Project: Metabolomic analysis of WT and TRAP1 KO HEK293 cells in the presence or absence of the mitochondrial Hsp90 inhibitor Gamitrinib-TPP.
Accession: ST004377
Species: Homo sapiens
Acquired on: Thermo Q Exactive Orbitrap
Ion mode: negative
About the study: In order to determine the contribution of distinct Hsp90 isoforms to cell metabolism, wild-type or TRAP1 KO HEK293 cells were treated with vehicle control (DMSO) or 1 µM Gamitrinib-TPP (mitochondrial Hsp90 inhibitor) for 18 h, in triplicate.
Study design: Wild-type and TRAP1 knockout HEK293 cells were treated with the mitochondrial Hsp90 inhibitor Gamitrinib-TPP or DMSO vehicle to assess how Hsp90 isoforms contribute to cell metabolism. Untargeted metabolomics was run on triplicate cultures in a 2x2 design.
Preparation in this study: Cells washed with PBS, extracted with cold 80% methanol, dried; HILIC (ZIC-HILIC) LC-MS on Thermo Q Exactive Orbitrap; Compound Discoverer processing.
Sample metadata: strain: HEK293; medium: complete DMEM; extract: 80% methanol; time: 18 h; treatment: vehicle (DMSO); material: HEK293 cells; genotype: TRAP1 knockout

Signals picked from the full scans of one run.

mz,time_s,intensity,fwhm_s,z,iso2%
305.161,160,3.5e4,12,-,-
128.031,160,2.5e4,30,-,-
270.117,161,2.6e4,9,-,-
232.925,162,1.8e5,5,-,-
155.108,162,5.4e4,13,-,-
314.928,162,2.9e4,78,-,-
201.113,165,3.8e4,15,-,-
297.135,165,2.5e4,12,-,-
187.007,166,3.1e5,11,1,-
149.061,166,3.0e4,13,-,-
188.939,166,2.9e4,149,-,-
357.156,166,2.8e4,11,-,-
277.018,166,2.5e4,13,-,-
329.191,166,2.5e4,12,-,-
144.111,169,1.7e5,27,-,-
91.030,169,8.5e4,25,-,-
232.925,170,1.2e5,5,-,-
291.145,170,2.9e4,11,-,-
130.041,170,2.8e4,43,-,-
498.290,172,5.1e4,17,1,-
149.061,173,2.7e4,9,-,-
239.033,176,1.6e5,8,-,-
221.118,176,1.4e5,11,1,-
214.988,176,3.8e4,8,-,-
225.017,176,2.8e4,8,-,-
351.033,177,4.7e4,12,-,-
128.040,177,2.6e4,32,-,-
119.039,177,2.5e4,47,-,-
155.010,178,3.1e4,25,-,-
247.119,182,4.2e4,9,-,-
129.092,185,3.2e5,13,1,-
301.107,185,3.3e4,5,-,-
201.150,185,3.0e4,5,-,-
156.965,185,3.0e4,211,-,-
241.073,186,2.7e5,9,1,-
232.925,186,1.8e5,5,-,-
188.039,186,1.7e5,7,-,-
185.028,186,8.0e4,7,-,-
235.120,186,6.1e4,7,-,-
216.124,186,2.7e4,9,-,-
183.066,188,5.4e4,7,-,-
173.118,188,3.3e4,55,-,-
448.307,189,5.3e4,8,-,-
213.964,189,3.2e4,14,-,-
109.030,189,2.5e4,17,-,-
248.960,190,2.6e5,9,-,-
226.979,190,2.0e5,12,-,-
211.059,190,1.8e5,37,-,-
174.986,190,1.3e5,21,-,-
233.041,190,5.9e4,26,-,-
187.014,190,5.1e4,41,-,-
219.010,190,3.4e4,16,-,-
228.160,190,3.2e4,5,-,-
293.062,190,3.1e4,29,-,-
101.002,190,2.9e4,14,-,-
172.991,192,1.8e5,16,-,-
152.978,192,6.3e4,14,-,-
169.048,192,6.0e4,34,-,-
182.046,192,5.8e4,22,-,-
103.977,192,4.3e4,14,-,-
172.941,192,3.5e4,13,-,-
180.973,192,3.5e4,16,-,-
159.042,192,2.7e4,61,-,-
238.994,192,2.6e4,57,-,-
170.944,193,9.9e4,14,-,-
252.981,193,6.8e4,17,-,-
113.016,193,5.4e4,11,-,-
112.992,193,5.0e4,17,-,-
141.022,193,4.6e4,91,-,-
345.016,193,3.0e4,111,-,-
112.977,194,2.5e4,8,-,-
165.979,196,3.9e4,13,-,-
165.056,196,2.6e4,91,-,-
112.982,197,2.4e5,16,-,-
112.982,197,1.9e5,5,-,-
101.981,197,6.3e4,67,-,-
163.040,197,5.2e4,43,-,-
112.995,197,3.0e4,14,-,-
340.924,197,2.4e4,96,-,-
149.061,200,4.5e4,29,-,-
155.010,200,3.0e4,20,-,-
127.999,200,2.7e4,37,-,-
74.962,200,2.6e4,211,-,-
332.059,201,7.9e4,27,-,-
296.082,201,7.8e4,31,-,-
129.060,201,5.1e4,30,-,-
334.056,201,2.6e4,28,-,-
356.104,202,2.4e5,31,1,-
131.060,202,5.9e4,38,-,-
248.973,202,4.3e4,29,-,-
129.051,204,6.8e4,29,-,-
129.052,209,5.8e4,19,-,-
121.944,209,3.0e4,183,-,-
129.019,212,1.2e5,25,-,-
214.033,212,2.5e4,27,-,-
91.030,216,7.3e4,7,-,-
119.947,220,1.4e5,226,-,-
293.055,225,3.6e4,25,-,-
155.010,225,3.0e4,45,-,-
149.061,226,3.6e4,25,-,-
128.040,228,2.4e4,42,-,-
91.030,229,8.3e4,30,-,-
317.099,229,6.8e4,28,-,-
136.052,229,4.8e4,168,-,-
116.026,230,1.4e5,316,-,-
135.043,230,5.8e4,44,-,-
146.036,230,3.0e4,63,-,-
109.004,230,2.7e4,275,-,-
124.015,233,2.9e4,282,-,-
125.036,234,2.1e5,30,1,-
141.012,237,4.6e4,13,-,-
165.078,238,1.6e5,24,-,-
130.041,244,2.4e4,13,-,-
236.093,246,2.6e4,29,-,-
135.045,252,1.3e5,96,-,-
150.056,252,6.9e4,8,-,-
155.010,253,2.4e4,7,-,-
141.011,254,5.4e4,73,-,-
202.109,254,5.1e4,32,-,-
149.047,256,4.3e4,51,-,-
152.010,256,3.5e4,139,-,-
160.026,256,2.8e4,36,-,-
149.061,256,2.6e4,24,-,-
125.047,256,2.5e4,127,-,-
104.026,256,2.5e4,230,-,-
134.036,257,1.7e5,243,-,-
91.030,257,7.8e4,17,-,-
138.031,257,7.6e4,372,-,-
148.015,257,4.6e4,49,-,-
147.031,257,4.1e4,51,-,-
144.020,257,3.0e4,20,-,-
130.041,257,2.8e4,26,-,-
133.041,257,2.7e4,59,-,-
84.028,257,2.7e4,378,-,-
164.047,257,2.5e4,206,-,-
120.057,257,2.5e4,211,-,-
159.030,260,4.6e4,37,-,-
411.008,261,3.9e4,26,-,-
375.031,262,9.7e4,25,-,-
104.021,262,7.7e4,169,-,-
206.040,262,4.3e4,20,-,-
391.006,262,3.4e4,20,-,-
250.070,262,3.2e4,25,-,-
150.056,264,1.5e5,14,-,-
457.034,264,6.3e4,22,-,-
204.043,265,1.3e5,18,-,-
435.052,265,6.8e4,26,-,-
164.984,265,2.4e4,174,-,-
155.010,266,2.9e4,16,-,-
371.060,268,1.1e5,27,1,-
248.080,268,4.2e4,67,-,-
353.072,268,2.5e4,21,-,-
138.056,269,3.8e4,45,-,-
166.026,269,2.6e4,206,-,-
91.030,272,7.8e4,7,-,-
197.043,274,7.8e4,21,-,-
166.051,276,1.3e5,24,-,-
172.098,276,3.5e4,36,-,-
172.999,276,2.7e4,21,-,-
310.902,276,2.6e4,11,-,-
116.043,277,1.4e5,27,1,-
209.004,280,4.3e4,237,-,-
170.833,280,3.8e4,182,-,-
91.030,281,7.4e4,11,-,-
155.010,281,2.4e4,19,-,-
149.061,282,2.5e4,11,-,-
232.925,285,1.0e5,8,-,-
310.902,285,4.1e4,5,-,-
119.031,288,2.6e4,107,-,-
149.061,289,2.7e4,11,-,-
135.045,290,8.0e4,12,-,-
91.030,292,7.9e4,9,-,-
162.042,294,2.8e4,76,-,-
130.041,294,2.7e4,12,-,-
159.042,294,2.6e4,106,-,-
192.067,297,9.5e4,23,-,-
200.166,298,2.8e4,22,-,-
155.010,301,2.6e4,34,-,-
128.018,303,9.1e4,24,-,-
158.082,303,8.5e4,65,-,-
169.992,312,1.1e5,18,-,-
126.002,312,7.0e4,19,-,-
241.120,312,4.0e4,20,-,-
280.957,313,2.5e4,295,-,-
141.012,315,5.5e4,54,-,-
272.058,320,4.5e4,19,-,-
188.093,320,3.8e4,18,-,-
91.030,324,6.9e4,23,-,-
275.032,324,4.7e4,16,-,-
248.013,324,2.9e4,18,-,-
155.010,324,2.9e4,13,-,-
178.051,328,2.8e5,17,-,-
141.025,331,2.8e4,12,-,-
147.031,332,3.6e4,31,-,-
153.982,335,6.3e4,22,-,-
155.010,338,2.4e4,26,-,-
270.943,352,5.0e4,142,-,-
146.028,352,3.7e4,16,-,-
286.917,352,2.8e4,279,-,-
257.078,354,5.2e4,19,-,-
